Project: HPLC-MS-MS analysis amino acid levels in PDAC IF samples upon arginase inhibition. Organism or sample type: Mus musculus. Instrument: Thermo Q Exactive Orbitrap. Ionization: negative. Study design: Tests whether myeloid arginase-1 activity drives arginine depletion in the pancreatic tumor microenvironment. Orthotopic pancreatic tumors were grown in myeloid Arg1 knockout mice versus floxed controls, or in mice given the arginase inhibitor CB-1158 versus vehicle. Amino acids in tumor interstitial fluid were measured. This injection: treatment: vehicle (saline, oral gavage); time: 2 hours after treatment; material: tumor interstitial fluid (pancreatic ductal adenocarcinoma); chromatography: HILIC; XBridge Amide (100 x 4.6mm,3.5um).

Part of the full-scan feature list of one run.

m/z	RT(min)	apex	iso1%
140.8403	9.65	5.7e5	-
141.0386	9.65	5.2e5	-
141.1385	9.65	3.7e5	-
223.0346	9.65	2.8e5	-
155.0324	9.65	1.8e5	-
97.0265	9.65	1.2e5	-
387.2326	9.65	9.0e4	-
122.0234	9.65	6.7e4	-
444.9852	9.68	4.8e5	-
381.0095	9.68	1.3e5	-
390.0342	9.68	1.3e5	-
428.0228	9.68	8.1e4	-
146.0455	9.70	2.9e5	-
140.2390	9.70	2.2e5	-
143.0347	9.70	1.9e5	-
104.0353	9.70	9.0e4	-
122.0249	9.70	6.0e4	-
140.6680	9.72	1.2e5	-
132.9462	9.72	7.3e4	-
141.0276	9.75	7.0e5	-
128.0046	9.75	4.8e5	-
386.8182	9.75	8.0e4	-
142.0156	9.77	1.3e5	-
418.3260	9.82	2.8e5	-
222.9810	9.82	1.0e5	-
141.0296	9.84	4.4e5	-
141.0761	9.84	4.1e5	-
305.1692	9.84	1.3e5	-
156.0281	9.84	1.2e5	-
387.2350	9.84	6.7e4	-
445.9887	9.84	6.4e4	-
222.9003	9.86	1.1e5	-
304.8823	9.86	1.0e5	-
82.0033	9.89	2.9e5	-
226.0277	9.89	9.4e4	-
143.0232	9.91	2.1e5	-
387.0668	9.91	5.9e4	-
223.1113	9.93	1.7e5	-
140.6681	9.93	1.4e5	-
89.0215	9.93	1.3e5	-
127.0403	9.93	8.2e4	-
219.1076	9.93	5.5e4	-
141.0372	9.96	7.7e5	-
410.9877	9.96	3.2e5	-
130.0515	9.96	7.5e4	-
139.6454	9.96	6.7e4	-
460.9587	9.96	5.2e4	-
141.3647	9.98	2.0e5	-
222.9311	9.98	1.6e5	-
282.9578	9.98	1.5e5	-
142.0145	9.98	1.4e5	-
140.6108	9.98	1.0e5	-
304.9603	9.98	8.8e4	-
269.0125	9.98	7.6e4	-
378.9563	9.98	5.1e4	-
427.0192	10.01	6.8e5	-
492.9907	10.01	2.1e5	-
122.0226	10.01	8.0e4	-
141.0788	10.03	7.5e5	-
360.9900	10.03	1.8e5	-
223.1085	10.03	1.1e5	-
223.1430	10.03	7.8e4	-
210.0389	10.03	4.6e4	-
97.0407	10.03	3.7e4	-
408.0031	10.05	5.3e4	-
141.0392	10.08	2.3e5	-
266.0783	10.08	4.9e4	-
178.9729	10.10	4.3e5	-
181.0094	10.10	3.8e5	-
140.8960	10.10	1.8e5	-
446.9644	10.10	1.0e5	-
364.9612	10.10	9.5e4	-
115.0595	10.10	8.7e4	-
264.0158	10.10	6.2e4	-
140.8430	10.12	2.2e5	-
299.0062	10.12	2.0e5	-
260.9757	10.12	1.7e5	-
278.9865	10.12	1.2e5	-
326.0003	10.12	1.1e5	-
141.0519	10.12	6.9e4	-
227.2018	10.12	3.8e4	-
99.0063	10.15	7.0e5	-
143.9916	10.15	3.4e5	-
304.0181	10.15	1.9e5	-
259.0223	10.15	1.0e5	-
247.0309	10.15	8.2e4	-
201.0202	10.15	7.3e4	-
125.0434	10.15	7.3e4	-
171.0066	10.15	6.8e4	-
246.9811	10.15	5.5e4	-
267.0905	10.15	4.4e4	-
265.0748	10.17	5.3e5	-
196.9942	10.17	3.3e5	-
120.0166	10.17	1.9e5	-
323.0450	10.17	1.5e5	-
180.0379	10.17	1.5e5	-
197.0487	10.17	1.2e5	-
303.0342	10.17	9.5e4	-
301.0519	10.17	7.5e4	-
215.0149	10.17	7.3e4	-
145.0615	10.17	6.7e4	-
328.9847	10.17	6.1e4	-
76.9702	10.17	5.3e4	-
239.0167	10.17	5.3e4	-
207.0513	10.17	4.1e4	-
100.0404	10.17	2.3e4	-
124.0075	10.20	3.3e5	-
254.9608	10.20	3.9e4	-
233.0304	10.22	4.6e4	-
89.0338	10.22	4.3e4	-
110.0723	10.22	4.0e4	-
425.0813	10.22	2.7e4	-
445.1872	10.22	2.1e4	-
222.0150	10.25	3.8e5	-
121.9440	10.25	7.9e4	-
174.0020	10.25	7.6e4	-
146.9829	10.25	4.2e4	-
135.0303	10.25	4.2e4	-
190.0357	10.25	4.0e4	-
123.0564	10.25	2.5e4	-
138.0564	10.25	1.8e4	-
108.0456	10.25	1.7e4	-
119.9470	10.27	1.9e5	-
136.0999	10.27	2.7e4	-
319.9922	10.27	2.6e4	-
146.9658	10.29	2.5e5	-
215.0329	10.29	2.5e5	-
124.0075	10.29	1.9e5	-
140.9735	10.29	1.6e5	-
217.0297	10.29	7.9e4	-
256.9611	10.29	2.4e4	-
393.2782	10.29	2.1e4	-
66.0115	10.29	2.0e4	-
203.1035	10.29	2.0e4	-
87.0203	10.29	1.9e4	-
158.9393	10.32	5.9e4	-
114.9363	10.32	5.5e4	-
156.9854	10.32	4.5e4	-
140.9868	10.32	3.9e4	-
226.0124	10.32	3.5e4	-
88.9360	10.32	3.3e4	-
341.9744	10.32	2.5e4	-
119.0303	10.32	2.3e4	-
251.9809	10.32	2.1e4	-
137.0407	10.32	2.0e4	-
233.9245	10.32	1.6e4	-
167.8777	10.34	8.6e4	-
124.9994	10.34	4.5e4	-
89.1128	10.34	3.8e4	-
171.8745	10.34	2.4e4	-
132.9530	10.37	1.4e5	-
89.0015	10.37	6.9e4	-
390.2947	10.37	2.8e4	-
74.9621	10.37	2.3e4	-
418.0180	10.37	1.6e4	-
233.9786	10.37	1.6e4	-
78.9593	10.40	2.5e5	-
140.9549	10.40	1.1e5	-
212.9263	10.40	6.6e4	-
169.8777	10.40	6.1e4	-
274.1408	10.40	2.9e4	-
238.8917	10.40	2.6e4	-
340.8405	10.40	2.4e4	-
157.0619	10.40	2.1e4	-
127.9990	10.40	1.5e4	-
141.0365	10.42	1.1e5	-
318.8583	10.42	4.8e4	-
136.9461	10.42	1.5e4	-
140.0175	10.42	1.5e4	-
158.9255	10.44	1.2e5	-
146.0457	10.44	8.7e4	-
123.0613	10.44	5.2e4	-
222.0983	10.44	3.4e4	-
108.0424	10.44	2.8e4	-
218.1115	10.44	1.9e4	-
103.0400	10.47	6.7e5	-
151.0399	10.47	2.5e4	-
156.9376	10.47	1.6e4	-
119.0171	10.49	7.1e5	-
114.9363	10.49	6.5e4	-
229.0119	10.49	4.6e4	-
134.9487	10.49	2.9e4	-
396.9836	10.49	2.6e4	-
118.0228	10.49	2.4e4	-
121.9997	10.49	2.0e4	-
237.9888	10.52	7.5e4	-
197.9705	10.52	4.3e4	-
106.0410	10.52	2.1e4	-
78.9593	10.55	2.4e5	-
89.0478	10.55	7.5e4	-
276.9498	10.55	2.4e4	-
122.0248	10.57	5.1e4	-
89.0549	10.57	5.0e4	-
60.0198	10.57	3.4e4	-
135.9454	10.57	2.0e4	-
133.0195	10.57	1.9e4	-
159.0858	10.57	1.7e4	-
88.9634	10.60	1.6e4	-
89.0019	10.62	7.7e4	-
125.9003	10.62	5.2e4	-
